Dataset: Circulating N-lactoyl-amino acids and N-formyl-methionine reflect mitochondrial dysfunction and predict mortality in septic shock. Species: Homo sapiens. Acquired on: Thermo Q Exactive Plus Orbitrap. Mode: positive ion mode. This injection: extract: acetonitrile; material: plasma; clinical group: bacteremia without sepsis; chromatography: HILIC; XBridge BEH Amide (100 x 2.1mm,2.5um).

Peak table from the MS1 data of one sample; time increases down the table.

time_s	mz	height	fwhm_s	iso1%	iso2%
367	220.067	7.1e5	5	-	-
367	198.085	6.4e5	5	-	-
367	296.009	5.6e5	5	-	-
367	422.885	4.9e5	10	-	-
367	226.999	4.0e5	9	-	-
367	762.877	3.7e5	7	-	-
367	510.937	3.4e5	13	-	-
367	481.915	3.3e5	14	-	-
367	451.906	3.2e5	17	-	-
367	844.880	3.0e5	10	-	-
367	692.856	2.5e5	7	-	-
367	651.852	2.5e5	8	-	-
367	766.928	2.2e5	15	-	-
367	892.919	1.7e5	7	-	-
368	294.964	9.4e5	34	-	-
368	656.913	9.3e5	17	-	-
368	504.888	8.1e5	11	-	-
368	646.912	8.0e5	17	-	-
368	902.922	7.9e5	13	-	-
368	602.922	7.2e5	21	-	-
368	728.914	7.1e5	17	-	-
368	542.927	6.5e5	9	-	-
368	460.924	6.1e5	16	-	-
368	627.892	6.0e5	8	-	-
368	791.898	6.0e5	9	-	-
368	439.925	5.8e5	21	-	-
368	356.913	5.6e5	13	-	-
368	469.448	5.5e5	23	-	-
368	182.115	5.4e5	6	-	-
368	686.436	5.1e5	22	-	-
368	545.889	5.1e5	16	-	-
368	563.431	5.0e5	11	107	-
368	873.900	4.7e5	9	-	-
368	950.961	4.5e5	23	-	-
368	810.916	4.5e5	16	-	-
368	318.900	4.4e5	10	-	-
368	850.442	4.3e5	18	-	-
368	926.884	4.3e5	9	-	-
368	684.925	4.1e5	20	-	-
368	674.956	3.5e5	13	-	-
368	657.414	3.5e5	13	-	-
368	885.882	3.3e5	13	-	-
368	903.423	3.2e5	15	-	-
368	520.945	3.2e5	8	-	-
368	788.935	3.2e5	11	-	-
368	967.886	3.2e5	13	-	-
368	803.879	3.1e5	14	-	-
368	446.846	3.0e5	8	-	-
368	575.412	2.8e5	13	-	-
368	730.895	2.6e5	11	-	-
368	856.861	2.4e5	14	-	-
368	710.397	2.4e5	9	-	-
368	340.882	2.3e5	8	-	-
368	462.903	2.1e5	8	-	-
368	648.891	2.0e5	16	-	-
368	792.400	1.9e5	9	-	-
368	208.939	1.8e5	7	-	-
369	438.916	9.2e5	20	-	-
369	592.452	8.6e5	29	-	-
369	914.904	7.9e5	16	19	-
369	861.921	7.5e5	24	-	-
369	520.920	7.3e5	21	-	-
369	709.896	6.4e5	14	-	-
369	727.437	5.3e5	25	-	-
369	645.434	5.3e5	26	-	-
369	624.930	4.9e5	22	-	-
369	427.945	4.4e5	10	-	-
369	378.921	4.4e5	23	-	-
369	721.876	4.1e5	6	-	-
369	564.909	3.9e5	21	-	-
369	706.933	3.9e5	16	-	-
369	780.420	3.9e5	16	-	-
369	463.886	3.7e5	13	-	-
369	482.906	3.6e5	11	-	-
369	623.954	3.3e5	31	-	-
369	534.410	3.0e5	7	-	-
369	410.904	3.0e5	7	-	-
369	400.903	2.8e5	25	-	-
369	106.971	2.4e5	31	-	-
369	598.871	2.3e5	9	-	-
369	751.398	1.8e5	11	138	-
369	517.964	1.3e5	11	-	-
370	943.924	7.2e5	22	-	-
370	269.144	5.4e5	16	-	-
370	604.433	5.0e5	16	-	-
370	457.467	3.8e5	33	-	-
370	838.962	3.5e5	25	-	-
370	821.421	3.3e5	17	-	-
370	444.985	3.1e5	7	-	-
370	278.944	3.0e5	30	-	-
370	129.002	2.4e5	32	-	-
370	534.975	2.1e5	7	-	-
370	915.404	1.9e5	9	79	-
370	80.769	1.5e5	13	-	-
370	123.003	1.4e5	10	-	-
371	638.513	3.3e5	7	-	-
371	824.970	2.9e5	18	-	-
371	966.526	2.6e5	5	-	-
371	269.039	2.5e5	8	-	-
372	820.920	8.8e5	18	-	-
372	826.481	8.5e5	7	-	-
372	186.911	4.0e5	22	-	-
372	843.520	3.1e5	8	-	-
372	616.413	2.8e5	11	-	-
372	556.008	2.2e5	10	-	-
372	646.936	2.1e5	14	-	-
372	96.329	1.7e5	6	-	-
373	551.451	8.7e5	31	37	-
373	838.463	7.3e5	9	-	-
373	268.852	7.3e5	14	-	-
373	742.967	6.2e5	31	-	-
373	84.555	5.2e5	6	-	-
373	269.027	4.9e5	13	-	-
373	251.983	4.1e5	34	-	-
373	269.048	3.8e5	10	-	-
373	481.428	3.8e5	26	-	-
373	768.939	3.8e5	6	-	-
373	686.933	3.3e5	13	-	-
373	937.505	3.3e5	7	-	-
373	541.951	3.1e5	28	-	-
373	459.948	2.9e5	16	-	-
373	360.946	2.9e5	20	-	-
373	253.974	2.8e5	10	-	-
373	903.923	2.7e5	8	-	-
373	990.486	2.6e5	6	-	-
373	694.987	2.6e5	8	-	-
373	128.905	2.4e5	23	-	-
373	598.990	2.4e5	14	-	-
373	745.624	2.2e5	34	-	-
373	469.949	2.1e5	13	-	-
373	186.959	2.0e5	8	-	-
373	351.994	2.0e5	13	-	-
373	252.953	1.9e5	14	-	-
373	554.942	1.9e5	8	-	-
373	128.970	1.7e5	9	-	-
373	669.961	1.5e5	5	-	-
375	732.497	8.6e5	9	-	-
375	867.482	8.5e5	8	-	-
375	638.012	8.4e5	9	-	-
375	802.018	8.2e5	8	61	-
375	432.973	7.9e5	9	-	-
375	814.500	6.8e5	7	63	-
375	78.107	6.7e5	8	-	-
375	937.003	6.7e5	9	-	-
375	855.502	6.5e5	7	-	-
375	879.463	6.0e5	10	-	-
375	920.465	6.0e5	9	-	-
375	514.967	5.7e5	9	-	-
375	978.005	4.8e5	5	-	-
375	87.218	4.3e5	5	-	-
375	891.444	4.1e5	11	128	-
375	187.009	3.6e5	24	-	-
375	434.984	3.6e5	13	-	-
375	415.959	3.6e5	20	-	-
375	797.961	3.3e5	9	-	-
375	555.000	3.1e5	33	-	-
375	93.667	2.9e5	7	-	-
375	469.935	2.7e5	25	-	-
375	600.018	2.6e5	10	-	-
375	108.249	2.4e5	32	-	-
375	575.977	2.2e5	11	-	-
375	72.220	2.1e5	6	-	-
375	71.658	2.0e5	22	-	-
375	75.556	1.8e5	7	-	-
376	989.985	8.9e5	6	-	-
376	797.460	8.6e5	9	-	-
376	961.467	5.6e5	5	-	-
376	269.022	5.6e5	23	-	-
376	226.976	4.7e5	34	-	-
376	255.986	2.7e5	7	-	-
376	546.955	2.3e5	6	-	-
376	587.957	2.1e5	16	-	-
376	228.984	1.4e5	7	-	-
377	582.995	6.6e5	8	-	-
377	128.965	1.7e5	10	-	-
378	546.998	5.6e5	3	-	-
378	140.068	5.3e5	5	-	-
379	241.130	3.2e5	5	-	-
379	375.005	2.7e5	5	-	-
379	244.079	2.7e5	3	-	-
379	741.036	2.7e5	3	-	-
379	209.073	2.0e5	5	-	-
379	779.029	2.0e5	5	65	-
379	396.987	1.5e5	5	-	-
380	159.113	3.1e5	6	-	-
380	165.051	3.0e5	6	-	-
380	346.009	3.0e5	5	-	-
380	353.023	2.9e5	5	-	-
380	159.076	2.7e5	5	-	-
380	102.091	2.7e5	36	-	-
380	262.081	2.5e5	4	-	-
380	552.190	2.4e5	5	-	-
380	109.060	2.4e5	21	-	-
380	381.079	2.3e5	6	-	-
380	176.103	1.9e5	5	-	-
380	148.061	1.8e5	69	-	-
380	162.076	1.5e5	22	-	-
380	185.032	1.4e5	5	-	-
380	263.056	1.4e5	4	-	-
380	367.991	1.3e5	5	-	-
